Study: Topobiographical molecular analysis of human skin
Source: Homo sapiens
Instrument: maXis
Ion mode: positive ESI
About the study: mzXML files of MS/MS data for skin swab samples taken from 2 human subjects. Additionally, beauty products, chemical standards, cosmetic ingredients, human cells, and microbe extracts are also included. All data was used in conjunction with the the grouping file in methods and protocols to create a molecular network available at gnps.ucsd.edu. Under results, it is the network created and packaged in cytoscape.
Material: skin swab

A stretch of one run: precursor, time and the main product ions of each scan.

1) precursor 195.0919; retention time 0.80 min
105.032 999
106.035 178
107.040 94
107.085 50
123.042 195
124.048 44
126.027 42
131.078 52
133.100 52
177.087 97
177.160 44
195.095 78

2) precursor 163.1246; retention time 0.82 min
101.102 67
102.104 64
105.032 999
105.068 55
106.036 224
107.068 206
118.999 61
120.083 75
123.043 75
124.044 73
125.986 70
129.024 67
131.051 55
132.054 58
135.043 64
142.998 70
161.082 58

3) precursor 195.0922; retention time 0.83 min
105.032 999
106.034 108
107.040 35
107.081 21
123.043 227
124.043 36
125.046 23
128.949 23
175.141 23
177.088 56
178.092 27
193.077 21

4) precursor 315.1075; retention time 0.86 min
105.032 406
106.038 49
111.042 54
123.042 94
149.020 49
149.058 970
150.060 87
167.036 56
177.090 999
178.090 140
179.095 54
183.110 54
189.886 49
206.977 47
215.024 49
224.173 51
250.019 47
299.047 51

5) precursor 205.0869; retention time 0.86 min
106.030 44
115.056 38
117.055 89
118.062 79
119.065 45
128.048 58
130.065 100
132.080 63
143.071 80
144.077 59
146.058 297
147.060 49
156.060 37
159.091 80
170.057 48
188.069 999
189.072 139
196.131 37

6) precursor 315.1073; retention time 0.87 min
95.856 38
99.042 36
105.033 350
123.041 64
134.056 38
143.101 36
149.058 996
150.060 96
157.082 40
163.074 40
177.089 999
178.094 177
211.076 38
215.020 40
227.040 36
279.044 43
287.141 45
313.059 40

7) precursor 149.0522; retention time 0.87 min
88.010 159
100.033 206
104.999 190
105.031 999
105.062 159
111.036 174
118.044 166
127.051 222
130.015 206
133.082 198

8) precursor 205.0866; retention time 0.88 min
115.055 304
116.045 113
117.056 274
118.064 396
130.063 102
132.078 66
142.064 185
143.070 166
144.077 205
146.058 440
159.089 138
170.060 113
181.946 72
184.968 80
188.068 999
189.073 216
190.075 119
201.076 72

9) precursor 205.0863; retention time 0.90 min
89.040 39
102.052 38
115.052 214
116.048 35
117.057 176
118.062 183
130.063 97
132.082 105
135.942 33
142.062 48
143.071 141
144.081 85
146.059 322
147.059 58
159.091 111
188.069 999
189.071 134
203.179 36

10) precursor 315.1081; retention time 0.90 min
99.040 70
105.032 719
106.036 100
121.101 51
149.059 605
150.060 111
152.077 59
158.929 57
163.082 62
177.090 999
177.165 51
178.091 165
189.120 72
199.147 62
203.103 54
215.025 57
245.111 57
287.067 54

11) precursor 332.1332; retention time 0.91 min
105.032 190
106.034 40
109.073 24
120.062 21
128.066 23
135.112 26
148.829 23
149.058 999
150.061 110
152.067 23
172.136 27
189.123 23
203.134 24
220.214 21
238.066 29
275.263 27
287.114 31
293.050 23

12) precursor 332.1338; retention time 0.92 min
105.032 328
106.035 32
113.105 29
121.164 29
132.077 29
149.058 999
150.063 141
151.064 62
162.075 32
216.000 30
225.117 33
242.144 30
243.021 30
256.066 29
259.120 33
267.881 29
287.964 29
295.136 39

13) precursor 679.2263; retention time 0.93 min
105.031 61
164.083 52
173.047 45
229.985 43
261.108 43
281.022 45
321.801 45
337.101 393
338.106 212
339.120 59
344.164 47
365.133 999
366.135 332
366.219 45
386.850 45
393.064 59
472.564 54
493.312 50

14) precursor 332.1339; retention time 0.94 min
105.031 186
106.033 24
120.090 26
139.079 30
148.051 22
149.058 999
149.108 22
150.061 165
151.062 63
156.990 25
160.981 23
193.072 30
227.177 24
244.076 24
277.073 24
294.908 24
315.122 28
316.144 26

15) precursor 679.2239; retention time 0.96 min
215.968 47
217.089 55
222.029 47
316.127 55
332.060 57
337.102 500
338.108 67
343.169 47
365.134 999
366.131 152
367.136 85
393.171 47
458.337 75
483.103 50
520.063 50
567.091 50

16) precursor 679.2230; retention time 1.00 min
188.074 64
217.083 48
299.112 46
313.108 48
317.189 46
337.101 348
338.104 154
343.154 51
353.107 48
365.133 999
366.135 173
382.106 46
489.298 30
527.201 58

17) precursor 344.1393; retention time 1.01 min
105.032 268
106.035 42
163.073 999
164.077 126
165.083 32
183.098 57
185.112 24
191.135 24
213.152 22
221.029 22
298.037 23

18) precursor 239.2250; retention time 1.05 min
95.085 56
105.033 554
111.047 62
123.118 56
125.102 53
135.112 62
159.097 62
160.989 62
163.074 999
164.078 194
175.107 53
178.998 56
181.044 59
197.012 62
200.113 65
215.055 65
232.158 62
237.076 62

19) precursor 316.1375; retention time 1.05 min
105.033 311
106.034 74
114.090 44
123.043 42
124.044 38
132.102 56
134.084 44
140.980 40
149.058 999
150.062 114
177.089 646
178.093 108
183.099 50
205.097 46
218.080 48
291.120 38
297.101 46
299.119 42

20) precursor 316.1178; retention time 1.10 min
105.032 346
106.034 54
110.066 49
149.033 56
149.058 936
150.060 175
157.079 47
177.089 999
178.094 197
179.092 63
185.079 49
209.004 54
212.995 49
254.852 59
261.104 49
269.984 51
297.061 87
298.181 49

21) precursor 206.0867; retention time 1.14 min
91.054 29
115.052 103
117.056 78
118.063 140
119.068 91
132.079 121
141.058 32
142.062 55
143.072 82
144.077 82
146.058 197
147.061 45
149.097 33
159.090 77
170.058 47
181.950 42
188.069 999
189.073 227

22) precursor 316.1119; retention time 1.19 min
105.032 440
135.038 51
135.103 47
136.075 58
149.059 999
150.062 144
177.089 743
178.091 82
179.090 65
191.143 56
236.076 61
241.981 47
250.111 47
254.973 68
279.053 63
283.046 47
297.279 49
309.051 58

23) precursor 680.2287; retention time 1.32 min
105.029 101
194.098 55
259.091 46
289.098 42
293.063 42
337.103 645
338.108 86
339.115 42
363.254 42
365.133 999
366.138 367
367.134 53
367.221 42
391.041 40
435.126 42
521.505 53
533.133 53
596.484 50

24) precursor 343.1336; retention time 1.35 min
105.033 358
106.036 82
107.039 38
136.078 36
163.074 999
164.077 105
165.060 38
181.087 34
183.095 62
193.050 36
205.125 36
223.082 46
247.064 38
284.140 39
295.044 34
302.147 41
327.071 77
328.087 39

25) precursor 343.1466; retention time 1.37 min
105.033 585
127.078 43
128.061 47
149.059 49
163.073 999
164.076 117
173.087 41
183.098 140
193.086 43
205.119 41
215.023 43
229.154 43
255.068 56
295.044 47
313.077 43
322.104 43
326.098 60
341.155 43

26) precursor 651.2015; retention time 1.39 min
106.032 67
183.034 77
261.140 71
285.069 74
337.102 999
338.106 504
353.077 54
355.228 74
365.131 121
366.128 84
561.052 64
586.278 64
589.243 71

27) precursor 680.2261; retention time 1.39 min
105.031 47
164.081 34
164.922 34
235.035 36
242.931 40
243.097 42
244.097 34
334.041 36
336.083 40
337.102 488
338.106 112
365.135 999
366.138 338
367.138 72
367.175 45
371.167 34
383.105 34
481.291 40

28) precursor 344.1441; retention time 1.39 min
91.056 75
105.032 415
106.036 152
114.114 49
135.041 57
163.072 999
164.076 98
183.098 255
197.007 64
210.020 54
227.109 67
258.028 95
273.136 70
293.203 51
303.969 54
317.195 51
320.077 57
341.117 57

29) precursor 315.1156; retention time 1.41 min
105.033 498
106.036 66
139.116 55
149.028 58
149.058 999
150.060 204
177.090 944
178.089 259
179.093 66
191.099 55
203.108 83
229.105 63
248.086 60
273.084 63
277.083 55
295.026 69
299.084 58
313.162 52

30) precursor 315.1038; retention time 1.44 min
105.032 586
114.982 57
126.056 46
137.023 46
149.059 999
150.060 169
155.103 42
171.063 44
177.089 931
178.094 185
178.993 40
224.137 42
249.030 40
251.017 46
251.061 40
272.959 51
279.053 44
295.031 42

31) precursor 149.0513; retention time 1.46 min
105.031 999
106.035 692
107.044 193
107.085 272
113.959 545
118.049 238
131.999 216

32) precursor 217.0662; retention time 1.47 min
110.973 356
121.066 356
143.027 339
148.020 390
152.988 372
156.068 423
159.135 407
181.083 356
183.102 881
192.128 407
197.076 372
200.070 339
201.116 339
201.186 356
202.112 474
208.255 372
215.017 999
215.087 372

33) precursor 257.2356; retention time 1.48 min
105.033 237
117.068 96
123.115 107
139.116 84
141.091 107
153.131 96
161.097 96
163.073 999
163.147 88
164.076 371
201.059 103
203.171 100
207.134 168
217.083 165
219.211 161
224.072 92
241.057 88
252.917 88

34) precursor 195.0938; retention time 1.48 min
105.031 999
106.033 98
106.053 72
107.038 104
110.961 66
123.043 268
132.006 58
153.003 66
155.066 55
165.052 60
167.051 66
173.019 72
195.095 40

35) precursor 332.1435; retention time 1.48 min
95.081 32
105.032 291
106.038 33
115.052 36
132.095 29
138.052 31
149.058 999
149.086 27
150.060 120
150.090 28
189.164 37
191.181 25
217.083 21
251.124 25
258.081 27
263.078 31
288.193 32
295.082 25

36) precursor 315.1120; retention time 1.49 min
105.031 248
106.036 81
106.055 57
122.054 46
123.043 61
129.101 44
149.057 804
150.061 188
171.104 50
177.089 999
178.093 267
219.062 50
248.256 53
252.190 55
285.069 50
289.098 53
297.673 55
313.154 46

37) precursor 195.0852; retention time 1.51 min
104.869 55
105.032 999
106.037 145
107.036 63
123.044 252
135.122 58
137.056 63
147.025 55
149.006 63
155.066 60
174.962 53
177.091 108
177.165 53
180.093 60

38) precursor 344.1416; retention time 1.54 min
105.031 434
106.034 61
112.995 44
150.051 55
152.062 44
163.043 44
163.074 999
164.075 230
166.089 44
181.044 42
186.108 44
196.103 57
207.094 55
223.126 50
243.942 42
273.192 50
293.179 57
305.145 44

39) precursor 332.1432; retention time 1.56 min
105.032 305
106.037 57
149.058 999
150.061 247
151.069 23
161.130 31
191.176 34
197.132 37
209.119 32
257.975 29
302.944 32
315.209 40

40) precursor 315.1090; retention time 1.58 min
99.014 44
103.075 54
105.031 505
106.037 42
132.969 51
149.058 999
150.060 75
151.066 108
163.112 44
177.088 908
178.089 122
206.977 47
235.029 49
272.063 56
272.266 49
313.162 51

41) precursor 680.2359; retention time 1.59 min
105.036 57
223.911 43
265.119 57
325.001 50
337.102 392
338.107 96
339.115 62
365.135 999
366.136 242
367.142 75
415.192 48
487.272 43
582.016 68
676.979 43

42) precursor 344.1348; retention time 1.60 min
105.032 522
106.033 38
113.061 45
123.009 54
149.055 49
152.063 45
163.073 999
164.075 143
196.100 59
209.065 47
249.187 47
275.154 47
282.858 49
283.146 45
299.157 45
327.072 49

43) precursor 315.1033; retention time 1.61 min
105.032 537
106.034 49
149.058 999
150.060 151
167.012 55
170.081 55
177.089 892
177.158 58
178.093 107
221.224 61
222.963 70
231.084 70
277.073 61
279.059 70
293.053 67
313.101 55
313.207 55

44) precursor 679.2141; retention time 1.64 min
164.081 52
197.003 60
217.089 60
243.095 60
253.885 68
278.041 54
321.002 73
337.104 400
338.103 191
339.126 57
365.133 999
366.139 365
367.148 73
410.970 52
433.076 54
482.998 52
484.026 52
505.159 52

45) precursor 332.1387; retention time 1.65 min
105.032 326
106.032 34
137.065 44
141.020 32
149.058 999
150.061 153
163.023 39
172.013 44
187.018 31
202.174 34
215.046 31
227.019 39
236.082 40
239.279 34
243.012 32
249.043 35
312.156 35
330.210 31

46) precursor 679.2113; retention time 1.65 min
137.126 59
149.060 64
163.073 59
266.974 59
277.100 53
293.132 62
301.289 53
337.102 409
338.108 120
339.115 56
353.193 56
358.100 70
365.133 999
366.138 238
367.128 76
368.308 53
484.039 62
676.224 70

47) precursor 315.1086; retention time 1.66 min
105.032 347
105.060 48
118.079 56
132.972 66
140.039 46
149.025 52
149.058 999
150.063 116
169.051 46
177.090 979
178.093 129
189.859 42
209.076 42
230.893 56
237.223 40
255.138 42
267.050 52
297.172 40

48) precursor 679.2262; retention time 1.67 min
160.989 48
163.073 54
164.078 48
198.020 42
198.894 44
337.103 542
338.106 161
347.147 42
355.202 46
362.387 42
365.133 999
366.137 306
367.137 52
401.085 48
419.176 42
469.221 50
625.045 42
661.053 48

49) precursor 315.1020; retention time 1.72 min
105.032 274
106.036 81
115.052 61
116.999 61
123.047 54
149.058 999
150.062 132
177.090 562
178.093 190
181.154 59
187.107 54
202.981 71
218.045 56
222.070 56
245.043 51
262.233 51
290.195 51
311.190 54

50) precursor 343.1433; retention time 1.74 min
98.984 27
105.032 336
127.073 29
137.047 29
156.070 35
158.076 28
158.116 27
162.970 28
163.074 999
164.077 180
201.189 27
236.021 29
261.024 26
274.087 38
309.079 28
323.090 27
341.150 29
341.180 41

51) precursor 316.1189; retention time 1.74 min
105.032 438
123.039 86
137.028 54
149.058 999
150.063 140
176.023 49
177.089 877
178.090 169
181.081 47
197.082 56
275.082 51
276.287 59
296.104 51
297.064 47
300.197 69
305.021 54
311.061 64

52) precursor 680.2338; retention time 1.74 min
163.072 44
177.104 40
239.092 59
299.036 40
316.120 69
335.180 40
337.101 583
338.105 151
339.111 73
365.134 999
366.136 212
367.143 55
383.128 42
394.197 44
451.265 40
470.122 42
489.122 42
656.915 50

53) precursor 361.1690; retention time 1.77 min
105.031 237
106.034 27
116.057 27
123.043 27
133.969 26
149.128 30
163.073 999
164.078 159
165.083 24
177.048 24
177.092 25
196.845 26
199.071 25
212.984 27
228.096 27
302.011 32
334.081 25
343.213 34

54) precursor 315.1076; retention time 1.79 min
105.033 166
141.072 21
149.058 999
150.061 73
177.088 739
178.091 72
190.073 22
197.115 22
217.197 22
233.089 24
267.973 22
271.263 21
272.260 20

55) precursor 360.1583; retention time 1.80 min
105.032 380
106.037 83
111.040 33
117.066 36
135.043 30
163.074 999
164.077 166
165.076 28
171.063 34
180.085 38
181.046 28
199.063 47
221.023 30
243.123 33
261.108 28
315.029 30
322.103 31
342.094 30

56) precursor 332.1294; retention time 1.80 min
105.032 212
106.038 40
149.058 999
150.061 180
151.037 42
153.057 51
160.079 38
165.089 38
171.045 38
195.080 38
235.005 42
239.027 49
253.027 51
275.069 38
291.164 40
301.096 49
313.189 38
330.103 45

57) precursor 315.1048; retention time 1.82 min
105.032 414
122.070 57
123.040 73
149.057 689
150.060 265
175.038 57
175.151 60
177.089 999
178.090 169
182.046 62
209.934 57
211.001 73
219.173 57
245.040 62
271.260 57
300.093 62
313.168 55
313.195 62

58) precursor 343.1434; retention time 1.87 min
98.059 37
105.032 407
106.037 111
139.006 71
147.042 65
147.112 41
163.074 999
164.077 176
165.054 37
165.077 63
259.078 37
265.077 35
278.890 35
283.022 43
303.121 35
317.195 37
319.057 38
341.256 41

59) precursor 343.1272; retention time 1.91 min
105.031 459
106.059 52
116.063 48
120.064 57
139.037 52
163.038 48
163.074 999
164.077 187
173.092 50
181.047 50
244.175 52
271.093 52
293.033 59
323.204 57
327.083 103
328.073 55
341.265 57
341.300 50

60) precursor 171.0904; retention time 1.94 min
97.028 90
103.074 94
109.025 307
109.063 90
111.005 153
112.050 94
113.961 87
125.059 193
126.027 260
131.999 161
137.095 106
138.056 87
141.052 999
141.982 90
153.086 138
155.081 106
159.080 94
169.048 468

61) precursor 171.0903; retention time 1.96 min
97.061 105
108.094 120
109.027 160
125.057 125
125.098 120
126.030 120
126.968 110
127.032 110
135.018 125
139.072 145
141.053 884
147.059 115
150.012 105
151.074 130
153.091 115
155.031 115
156.107 105
169.047 999

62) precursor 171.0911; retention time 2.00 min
100.047 109
109.028 364
109.061 140
110.035 156
110.106 125
111.025 177
111.044 193
112.006 151
113.963 182
119.085 151
126.031 229
130.044 161
138.041 125
141.054 999
142.059 135
151.037 114
155.038 130
169.047 811

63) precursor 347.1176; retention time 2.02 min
109.032 64
125.062 67
135.059 67
139.037 208
153.054 224
154.060 104
159.090 72
163.079 96
169.041 72
181.047 83
185.079 999
186.084 104
199.183 80
230.106 75
251.042 75
252.042 67
269.067 72
278.077 69

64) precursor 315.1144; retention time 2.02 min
105.032 333
106.034 71
149.058 999
150.061 292
156.073 48
168.086 62
177.054 55
177.089 324
178.089 46
192.109 57
200.093 50
201.051 46
219.032 46
264.702 50
270.099 55
272.020 55
279.056 55
293.118 55

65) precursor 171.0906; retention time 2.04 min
95.086 185
107.087 134
109.027 210
109.053 146
110.035 146
111.006 197
111.040 248
113.058 134
115.076 121
126.029 312
141.053 999
142.056 248
151.052 134
151.074 134
152.107 140
154.026 121
155.107 134
169.048 808

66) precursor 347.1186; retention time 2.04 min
107.044 112
109.030 105
110.036 101
111.044 97
118.087 105
123.043 143
125.060 143
131.105 97
139.042 178
140.037 97
145.053 105
153.056 147
173.050 85
185.079 999
193.097 89
314.217 85
327.090 85
329.078 85

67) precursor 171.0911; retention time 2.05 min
93.030 131
95.083 137
107.046 144
107.083 256
109.029 150
109.100 150
110.035 137
111.005 131
121.053 194
123.078 162
124.010 144
126.028 400
139.037 144
141.052 999
142.057 150
143.024 137
162.032 162
169.048 812

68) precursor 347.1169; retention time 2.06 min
95.015 80
110.036 137
111.043 130
125.055 140
153.051 175
155.031 83
170.049 83
171.094 76
177.091 76
179.067 83
185.078 999
186.085 143
193.158 83
195.066 80
227.124 80
234.076 73
328.148 76
333.297 76

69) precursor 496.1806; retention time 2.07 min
125.057 214
126.060 114
133.048 236
139.035 72
153.052 169
154.060 169
181.092 75
185.078 999
186.079 222
209.080 178
227.092 266
252.095 111
281.097 286
299.108 233
300.110 103
317.122 142
347.132 97
453.125 75

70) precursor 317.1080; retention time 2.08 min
105.033 325
106.031 118
145.081 109
149.057 911
150.062 270
169.046 91
171.097 999
177.088 510
178.091 128
185.080 103
194.055 203
198.082 118
209.078 249
227.091 185
235.092 109
251.089 200
263.084 146
281.098 158

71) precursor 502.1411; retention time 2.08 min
137.058 999
149.062 384
151.074 403
170.115 480
185.079 422
204.968 461
207.097 442
213.091 422
233.067 403
250.019 422
259.065 653
285.100 500
296.090 576
303.128 500
338.131 461
413.189 422
434.090 403
485.255 422

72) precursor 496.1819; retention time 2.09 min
110.037 88
125.058 114
133.047 230
153.053 318
154.061 120
178.060 110
185.079 999
186.082 144
187.081 136
194.054 122
209.078 306
227.089 280
251.089 104
281.099 206
299.110 90
311.113 96
317.122 294
347.127 132

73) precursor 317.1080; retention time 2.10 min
105.032 282
149.058 833
150.060 142
155.105 77
171.098 999
172.095 94
177.057 72
177.089 626
178.091 149
181.090 70
182.055 87
194.053 183
197.077 89
209.078 159
227.096 87
263.091 140
264.093 101
283.129 70

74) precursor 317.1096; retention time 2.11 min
105.032 255
139.037 94
149.058 391
150.058 94
167.068 81
171.098 999
172.101 81
177.089 380
178.091 114
194.056 147
197.076 127
207.063 75
209.078 88
227.091 68
228.094 79
263.090 123
281.100 88
283.076 68
